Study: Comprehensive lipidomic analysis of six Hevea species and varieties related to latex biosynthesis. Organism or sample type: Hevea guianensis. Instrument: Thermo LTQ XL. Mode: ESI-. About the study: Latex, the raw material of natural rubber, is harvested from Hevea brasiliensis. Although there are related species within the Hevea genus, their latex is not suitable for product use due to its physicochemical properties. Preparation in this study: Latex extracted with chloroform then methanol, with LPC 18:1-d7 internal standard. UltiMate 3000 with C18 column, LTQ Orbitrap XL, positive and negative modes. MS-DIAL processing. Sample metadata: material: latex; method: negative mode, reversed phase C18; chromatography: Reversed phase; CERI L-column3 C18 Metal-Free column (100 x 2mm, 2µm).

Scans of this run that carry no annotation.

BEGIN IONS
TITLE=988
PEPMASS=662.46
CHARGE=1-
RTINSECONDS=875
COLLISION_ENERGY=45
100.10 31
110.72 32
128.01 31
139.03 33
200.80 35
252.25 30
258.46 31
331.33 34
338.71 30
358.33 33
385.73 35
388.29 30
397.52 34
431.22 28
471.65 30
536.96 31
568.46 29
575.74 33
606.84 37
616.45 52
624.68 33
662.47 100
END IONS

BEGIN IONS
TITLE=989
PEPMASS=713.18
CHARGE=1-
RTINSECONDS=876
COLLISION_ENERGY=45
119.79 22
132.74 24
148.77 24
155.87 23
188.27 22
224.74 26
247.95 26
296.93 25
378.44 25
482.78 25
485.89 26
498.56 28
540.12 24
616.78 27
708.08 25
713.18 100
END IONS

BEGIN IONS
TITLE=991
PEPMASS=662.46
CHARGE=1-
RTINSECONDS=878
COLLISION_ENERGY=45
103.86 50
114.08 43
127.02 37
133.49 50
169.20 48
181.01 43
206.01 42
212.43 46
241.22 41
246.77 39
349.73 47
407.40 45
570.10 42
638.21 42
662.46 100
END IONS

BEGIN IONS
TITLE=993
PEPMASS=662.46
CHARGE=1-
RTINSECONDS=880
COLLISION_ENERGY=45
107.60 80
117.61 93
157.47 76
208.70 83
270.08 92
281.35 79
354.67 100
427.86 87
477.47 82
END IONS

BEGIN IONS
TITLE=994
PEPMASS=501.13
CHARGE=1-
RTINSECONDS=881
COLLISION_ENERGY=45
108.07 35
109.41 29
111.45 32
180.35 31
207.72 27
256.94 29
297.12 28
356.68 39
501.13 100
END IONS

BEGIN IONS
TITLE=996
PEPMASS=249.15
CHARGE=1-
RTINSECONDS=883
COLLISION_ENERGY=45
101.56 61
134.52 61
149.04 66
186.16 83
188.44 65
191.09 63
195.45 60
222.68 56
245.98 70
249.15 100
END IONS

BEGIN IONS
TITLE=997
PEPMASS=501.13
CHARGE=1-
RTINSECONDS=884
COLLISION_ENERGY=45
108.47 43
110.60 44
129.23 44
137.98 41
162.05 45
181.72 43
229.40 42
242.70 50
252.55 43
253.72 47
292.43 43
365.63 46
464.00 43
501.13 100
END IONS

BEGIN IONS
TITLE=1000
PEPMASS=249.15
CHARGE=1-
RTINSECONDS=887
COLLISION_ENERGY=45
132.88 91
145.58 73
151.56 89
199.25 91
205.40 85
219.81 75
224.51 100
240.02 87
END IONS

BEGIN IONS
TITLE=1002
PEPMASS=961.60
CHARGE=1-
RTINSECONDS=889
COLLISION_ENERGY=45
115.85 86
123.10 100
132.72 75
157.11 84
174.78 83
351.26 75
582.46 93
END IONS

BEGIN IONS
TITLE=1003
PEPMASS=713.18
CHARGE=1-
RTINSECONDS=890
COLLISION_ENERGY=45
133.65 27
162.42 28
165.75 29
188.87 27
199.83 27
209.05 36
220.29 22
287.59 27
408.06 28
470.85 24
621.76 24
629.48 25
669.19 44
713.18 100
END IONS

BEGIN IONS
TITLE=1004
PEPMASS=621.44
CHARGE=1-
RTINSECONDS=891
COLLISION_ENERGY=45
105.05 41
118.58 38
120.65 36
126.03 39
154.57 42
155.90 38
203.32 37
209.81 50
227.94 44
230.05 56
231.59 39
231.78 37
433.80 43
500.05 36
557.56 49
578.47 40
621.44 100
END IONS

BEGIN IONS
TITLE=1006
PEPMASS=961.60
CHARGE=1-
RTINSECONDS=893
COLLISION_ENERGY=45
101.40 91
117.17 92
119.16 78
120.22 86
139.33 91
139.73 96
140.20 86
143.68 75
227.49 86
267.43 100
362.05 88
426.85 84
432.78 89
548.94 79
886.20 96
944.86 88
END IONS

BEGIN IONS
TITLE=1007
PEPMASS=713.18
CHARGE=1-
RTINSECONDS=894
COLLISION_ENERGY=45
101.22 21
120.40 20
121.53 20
125.45 21
125.61 21
141.99 20
145.81 22
158.64 21
191.80 25
200.09 22
201.64 24
212.35 21
233.68 21
241.91 23
276.15 22
313.56 21
434.44 21
669.19 38
681.95 23
713.18 100
END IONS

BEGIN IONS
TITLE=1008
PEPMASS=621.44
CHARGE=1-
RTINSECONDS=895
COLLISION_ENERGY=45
115.36 79
119.46 100
119.55 85
119.86 97
128.39 99
143.84 91
186.92 91
190.90 87
257.75 86
303.78 79
362.10 92
394.47 89
407.68 98
448.06 86
461.10 91
498.13 88
END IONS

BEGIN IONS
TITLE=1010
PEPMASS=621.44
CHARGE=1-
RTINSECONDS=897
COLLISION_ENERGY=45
116.13 28
117.32 32
118.21 33
123.26 37
143.15 35
160.87 35
166.15 34
186.04 35
196.69 32
203.04 31
270.39 37
356.43 37
544.82 33
609.69 31
621.43 100
END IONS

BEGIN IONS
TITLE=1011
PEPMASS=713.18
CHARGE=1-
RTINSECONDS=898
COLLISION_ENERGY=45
121.61 22
128.17 23
136.82 16
149.25 20
157.40 18
180.71 21
303.90 18
351.60 16
369.68 17
400.88 19
465.29 17
616.11 17
669.20 47
670.19 25
713.18 100
END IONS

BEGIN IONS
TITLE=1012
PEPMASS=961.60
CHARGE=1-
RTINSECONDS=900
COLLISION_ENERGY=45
101.00 85
107.97 77
114.67 83
129.29 86
138.30 85
138.57 86
143.41 76
160.16 89
162.90 84
166.06 91
171.10 76
239.27 88
254.44 71
304.96 78
306.09 100
366.04 81
379.02 90
439.39 84
789.99 86
END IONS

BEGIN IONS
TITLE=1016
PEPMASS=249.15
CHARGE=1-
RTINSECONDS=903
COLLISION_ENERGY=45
102.66 84
114.45 86
143.10 77
154.36 85
183.64 87
193.40 100
220.96 86
225.37 83
END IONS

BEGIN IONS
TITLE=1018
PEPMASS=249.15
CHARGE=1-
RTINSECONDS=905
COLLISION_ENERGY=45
105.01 84
111.08 77
112.73 84
130.10 100
130.25 83
139.03 82
139.04 77
145.76 79
204.02 79
204.35 69
204.37 79
206.07 81
221.26 87
235.75 88
END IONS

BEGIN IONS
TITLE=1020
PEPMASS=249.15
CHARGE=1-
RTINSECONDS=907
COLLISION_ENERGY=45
101.44 43
108.90 43
119.08 39
132.98 44
146.62 36
150.48 38
156.15 48
157.73 45
165.68 38
210.09 49
214.95 43
244.47 42
249.15 100
END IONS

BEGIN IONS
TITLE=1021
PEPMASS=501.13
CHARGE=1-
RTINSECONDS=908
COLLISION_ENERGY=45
114.75 19
129.64 19
144.81 22
160.84 23
231.68 22
257.46 23
264.23 19
306.13 22
396.26 20
449.43 21
501.13 100
END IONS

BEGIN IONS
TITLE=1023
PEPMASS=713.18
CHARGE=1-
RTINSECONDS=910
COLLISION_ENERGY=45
110.33 16
125.59 17
136.78 19
145.58 19
145.68 16
153.50 15
157.01 20
164.14 19
170.03 16
184.96 26
198.42 17
201.29 15
234.95 18
249.94 18
343.02 20
358.95 16
453.90 17
564.71 23
669.19 39
713.18 100
END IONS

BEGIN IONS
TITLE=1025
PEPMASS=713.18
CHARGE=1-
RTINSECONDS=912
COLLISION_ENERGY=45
107.33 19
114.62 20
118.39 25
130.64 24
139.32 23
143.96 20
169.60 20
179.72 22
190.08 23
196.94 23
229.45 21
307.91 19
312.23 21
322.52 20
339.42 21
422.24 20
494.51 21
669.19 60
670.18 31
685.60 20
713.18 100
END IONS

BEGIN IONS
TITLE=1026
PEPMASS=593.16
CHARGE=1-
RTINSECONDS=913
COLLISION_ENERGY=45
100.07 42
100.65 43
102.11 33
102.97 38
113.17 34
136.45 40
139.54 44
159.33 36
184.12 42
194.71 35
282.83 33
289.03 36
331.05 42
348.01 35
353.76 39
367.79 39
384.63 39
412.56 34
496.13 36
539.74 46
553.70 44
593.16 100
END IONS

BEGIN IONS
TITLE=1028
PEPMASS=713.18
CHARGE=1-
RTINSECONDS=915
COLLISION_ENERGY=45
106.81 26
120.81 32
129.93 29
142.53 29
162.03 26
162.56 27
176.32 32
193.73 30
198.70 30
199.39 28
211.44 33
264.17 25
339.30 25
347.94 32
372.34 28
427.84 30
437.82 24
467.11 25
669.20 35
713.17 100
END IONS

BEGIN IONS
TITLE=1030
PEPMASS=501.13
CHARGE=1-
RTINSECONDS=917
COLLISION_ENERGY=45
102.78 19
104.40 20
105.41 17
106.02 21
118.51 19
138.35 21
187.30 22
225.42 25
350.47 20
501.13 100
END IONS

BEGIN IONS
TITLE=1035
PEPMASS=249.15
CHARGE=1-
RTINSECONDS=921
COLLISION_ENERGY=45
109.04 90
131.29 86
145.84 79
149.30 89
172.42 99
201.08 88
226.71 89
230.13 100
240.69 99
245.84 97
END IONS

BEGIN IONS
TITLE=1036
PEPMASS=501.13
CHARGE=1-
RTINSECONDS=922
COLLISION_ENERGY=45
102.84 17
112.04 20
114.28 19
122.76 19
128.87 20
134.17 21
139.63 24
149.07 19
153.01 19
182.70 19
211.66 25
220.77 19
235.50 22
246.31 19
261.12 20
345.61 26
354.72 22
373.71 18
501.13 100
END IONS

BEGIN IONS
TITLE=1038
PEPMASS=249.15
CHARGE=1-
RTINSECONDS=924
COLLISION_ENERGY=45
105.84 30
108.45 34
114.91 35
139.91 32
170.30 32
179.99 29
206.15 34
239.24 35
249.15 100
END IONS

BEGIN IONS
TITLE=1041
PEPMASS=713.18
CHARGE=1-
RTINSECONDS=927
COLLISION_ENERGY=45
114.26 22
127.32 24
132.49 21
134.64 24
153.96 23
166.64 20
172.92 20
174.44 22
178.71 26
197.57 21
202.33 22
219.86 20
287.08 19
301.21 22
317.85 25
331.01 20
356.92 23
442.00 22
664.79 27
713.18 100
END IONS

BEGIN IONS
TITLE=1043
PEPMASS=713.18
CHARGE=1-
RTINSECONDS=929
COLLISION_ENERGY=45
112.42 28
116.36 28
122.65 31
134.22 32
138.52 29
146.99 28
151.16 25
162.86 29
206.81 28
214.27 34
226.22 31
235.30 30
239.57 27
260.05 29
272.66 30
512.59 29
641.78 30
669.20 48
697.60 29
713.18 100
END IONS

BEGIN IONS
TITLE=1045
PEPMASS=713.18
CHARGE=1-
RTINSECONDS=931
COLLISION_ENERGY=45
100.10 26
107.21 29
111.37 26
155.34 28
158.90 22
163.06 24
172.51 25
179.90 27
207.46 27
305.04 25
311.72 29
352.91 29
386.48 30
445.72 21
446.11 25
457.52 27
461.25 22
465.54 25
605.31 25
669.19 49
670.19 44
713.18 100
END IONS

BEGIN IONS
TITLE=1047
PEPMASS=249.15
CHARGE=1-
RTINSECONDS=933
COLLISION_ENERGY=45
101.09 88
103.06 77
110.45 79
125.69 80
126.52 87
130.61 73
135.53 93
143.13 93
148.13 100
153.43 83
174.17 77
175.36 79
179.12 79
180.31 86
206.84 84
END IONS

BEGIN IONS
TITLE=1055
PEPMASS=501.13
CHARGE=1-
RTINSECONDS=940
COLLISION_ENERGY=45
102.69 20
105.47 23
110.12 19
123.04 20
131.10 20
145.67 23
149.37 20
160.33 20
167.94 20
203.70 21
262.88 23
330.54 23
338.44 19
390.47 21
472.54 22
476.24 23
501.13 100
END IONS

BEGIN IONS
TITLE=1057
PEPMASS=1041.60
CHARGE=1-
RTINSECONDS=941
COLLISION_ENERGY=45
120.97 81
134.89 90
140.84 75
149.22 76
176.18 86
220.73 91
228.53 93
234.10 98
247.34 84
274.43 100
298.55 78
303.82 93
333.49 88
392.41 85
506.18 91
583.42 84
642.34 83
655.79 94
686.10 87
888.21 100
953.43 84
END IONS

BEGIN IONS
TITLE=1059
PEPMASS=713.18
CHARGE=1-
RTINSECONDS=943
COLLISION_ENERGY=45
105.91 25
114.04 32
127.25 28
137.54 27
147.42 24
197.85 27
205.20 25
256.03 23
256.18 23
270.88 24
367.38 27
391.91 22
437.08 25
505.46 29
585.81 30
669.20 63
713.18 100
END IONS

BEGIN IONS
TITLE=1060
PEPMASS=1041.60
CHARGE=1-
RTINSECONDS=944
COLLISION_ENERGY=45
127.38 74
130.74 87
148.65 100
155.43 82
155.80 82
159.52 72
159.52 77
164.05 78
218.30 97
234.82 88
262.98 86
278.18 88
279.59 89
296.61 83
491.08 99
508.87 77
END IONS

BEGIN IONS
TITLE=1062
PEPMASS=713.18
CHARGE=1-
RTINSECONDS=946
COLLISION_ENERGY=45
107.52 23
107.99 25
118.06 22
128.97 22
162.31 22
195.47 20
203.60 24
229.27 22
239.19 25
263.56 24
272.29 19
336.72 22
363.15 25
381.81 21
511.84 21
572.18 31
627.31 24
669.18 33
713.18 100
END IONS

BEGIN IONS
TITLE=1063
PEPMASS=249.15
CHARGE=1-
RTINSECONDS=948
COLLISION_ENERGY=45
107.79 74
123.26 93
137.60 88
149.88 84
157.29 83
161.56 100
188.75 93
END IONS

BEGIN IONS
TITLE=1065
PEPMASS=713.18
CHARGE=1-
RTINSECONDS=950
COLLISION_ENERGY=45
110.64 42
112.04 37
117.75 34
124.60 40
137.74 35
157.93 39
205.13 36
267.80 35
280.16 36
317.80 35
339.63 35
343.38 40
366.44 42
412.95 39
669.19 51
669.55 38
713.18 100
END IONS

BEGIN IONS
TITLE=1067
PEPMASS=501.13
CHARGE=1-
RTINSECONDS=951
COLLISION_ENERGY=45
112.31 22
127.94 21
139.80 21
143.47 22
144.23 23
221.37 25
309.87 22
327.81 19
349.68 21
409.01 21
491.37 18
501.13 100
END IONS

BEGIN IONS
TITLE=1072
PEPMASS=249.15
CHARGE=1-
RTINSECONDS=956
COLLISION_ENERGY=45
106.31 84
108.09 85
111.92 79
116.78 82
136.91 84
139.84 100
156.38 82
170.75 78
177.02 83
201.51 89
209.97 92
227.53 94
END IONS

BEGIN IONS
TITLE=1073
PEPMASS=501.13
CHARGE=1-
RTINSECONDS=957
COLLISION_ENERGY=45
101.22 20
105.03 25
117.16 21
119.59 23
139.03 20
141.73 23
151.80 23
152.95 24
168.76 23
177.03 23
200.63 21
265.93 25
284.12 25
315.70 22
321.52 24
383.44 21
478.02 22
483.42 21
501.14 100
END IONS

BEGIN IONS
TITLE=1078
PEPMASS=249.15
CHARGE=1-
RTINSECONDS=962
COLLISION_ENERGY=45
117.53 87
166.59 100
178.33 86
END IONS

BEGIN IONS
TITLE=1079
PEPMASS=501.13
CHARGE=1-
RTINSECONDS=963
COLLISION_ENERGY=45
130.35 45
198.12 48
266.92 54
317.80 46
332.50 54
335.45 55
421.57 51
425.79 50
501.14 100
END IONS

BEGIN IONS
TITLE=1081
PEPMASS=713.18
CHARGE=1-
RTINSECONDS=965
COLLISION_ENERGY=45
121.62 27
123.45 23
131.60 22
141.11 28
143.53 25
224.65 24
314.66 25
332.53 29
349.93 30
364.34 27
366.44 25
406.95 24
422.51 22
441.06 25
669.19 43
713.18 100
END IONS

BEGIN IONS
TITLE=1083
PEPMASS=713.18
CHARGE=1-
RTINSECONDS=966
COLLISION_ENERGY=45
102.01 17
102.55 17
111.39 17
116.42 17
166.37 22
346.48 19
348.00 19
371.01 16
441.01 19
621.11 16
713.18 100
END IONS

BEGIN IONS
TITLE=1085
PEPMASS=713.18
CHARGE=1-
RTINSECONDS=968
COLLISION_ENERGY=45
105.98 18
141.74 22
159.85 19
167.49 21
217.84 20
229.00 19
230.73 19
491.73 18
547.23 21
608.93 22
645.47 22
669.19 37
693.41 24
713.18 100
END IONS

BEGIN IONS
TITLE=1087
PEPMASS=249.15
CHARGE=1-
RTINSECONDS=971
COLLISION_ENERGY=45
123.32 35
138.79 31
149.43 34
150.10 35
197.63 36
200.82 34
212.74 34
249.15 100
END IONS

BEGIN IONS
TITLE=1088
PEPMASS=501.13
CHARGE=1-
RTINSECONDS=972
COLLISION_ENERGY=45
113.19 37
119.51 31
158.40 33
217.82 34
263.08 32
268.44 41
388.95 31
448.44 36
501.13 100
END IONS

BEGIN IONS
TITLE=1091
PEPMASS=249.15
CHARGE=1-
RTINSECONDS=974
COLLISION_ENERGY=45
121.40 70
127.71 78
135.92 76
186.43 100
196.41 80
201.65 70
221.86 91
END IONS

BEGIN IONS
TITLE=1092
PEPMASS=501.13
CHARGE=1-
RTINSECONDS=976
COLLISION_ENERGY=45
133.77 37
136.31 36
175.15 37
202.63 36
204.34 33
242.79 38
265.50 35
317.35 33
359.80 42
414.08 34
430.25 33
501.13 100
END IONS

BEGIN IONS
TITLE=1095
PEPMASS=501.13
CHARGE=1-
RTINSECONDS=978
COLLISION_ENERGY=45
100.61 35
111.08 43
121.44 43
152.58 40
173.29 36
212.24 39
215.63 35
265.93 37
307.52 37
452.53 39
501.13 100
END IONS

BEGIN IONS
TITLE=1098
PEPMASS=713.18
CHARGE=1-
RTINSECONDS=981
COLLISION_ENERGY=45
108.98 25
121.23 24
126.20 21
145.58 24
155.15 23
166.50 22
167.57 26
194.58 24
205.24 25
234.71 24
242.86 24
298.06 25
505.69 28
513.22 22
518.94 22
533.35 22
631.78 26
645.59 22
669.19 56
670.21 34
713.18 100
END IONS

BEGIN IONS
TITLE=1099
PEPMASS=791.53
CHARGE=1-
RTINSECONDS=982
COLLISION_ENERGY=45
107.51 41
143.06 36
152.58 36
158.30 38
159.18 39
231.38 47
248.83 40
281.16 40
293.42 39
296.91 41
308.81 35
353.64 41
424.86 41
580.30 39
791.20 42
791.52 100
END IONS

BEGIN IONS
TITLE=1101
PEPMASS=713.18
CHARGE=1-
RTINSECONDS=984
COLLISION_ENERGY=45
107.43 22
119.11 25
145.44 26
188.30 26
204.34 26
213.32 24
261.37 21
306.70 28
521.09 26
525.75 25
669.20 31
677.65 20
704.67 24
713.18 100
END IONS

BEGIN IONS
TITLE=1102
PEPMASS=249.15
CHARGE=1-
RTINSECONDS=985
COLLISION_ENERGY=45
101.79 88
101.82 79
107.15 76
108.33 82
114.34 90
119.60 89
120.97 90
136.00 86
142.60 100
154.03 78
173.77 95
199.20 95
END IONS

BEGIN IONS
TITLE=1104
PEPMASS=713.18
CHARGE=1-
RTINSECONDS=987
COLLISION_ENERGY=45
101.22 30
122.63 27
128.35 24
167.69 29
220.11 27
386.46 29
390.93 29
472.06 30
669.18 59
713.18 100
END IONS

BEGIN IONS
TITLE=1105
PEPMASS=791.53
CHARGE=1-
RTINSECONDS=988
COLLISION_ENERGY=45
111.84 43
116.12 38
154.89 42
164.18 47
188.98 44
240.79 43
243.19 42
298.80 45
345.92 43
528.99 53
575.55 41
737.99 41
791.53 100
END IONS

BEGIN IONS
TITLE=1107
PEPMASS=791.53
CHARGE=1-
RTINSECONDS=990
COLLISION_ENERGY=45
110.02 39
112.43 35
121.76 39
122.90 38
127.42 36
127.62 34
150.88 38
154.70 37
169.58 39
183.18 37
183.96 34
199.01 37
224.83 35
241.76 36
294.32 46
304.02 36
332.74 40
401.37 38
541.85 34
651.65 36
673.25 37
791.52 100
END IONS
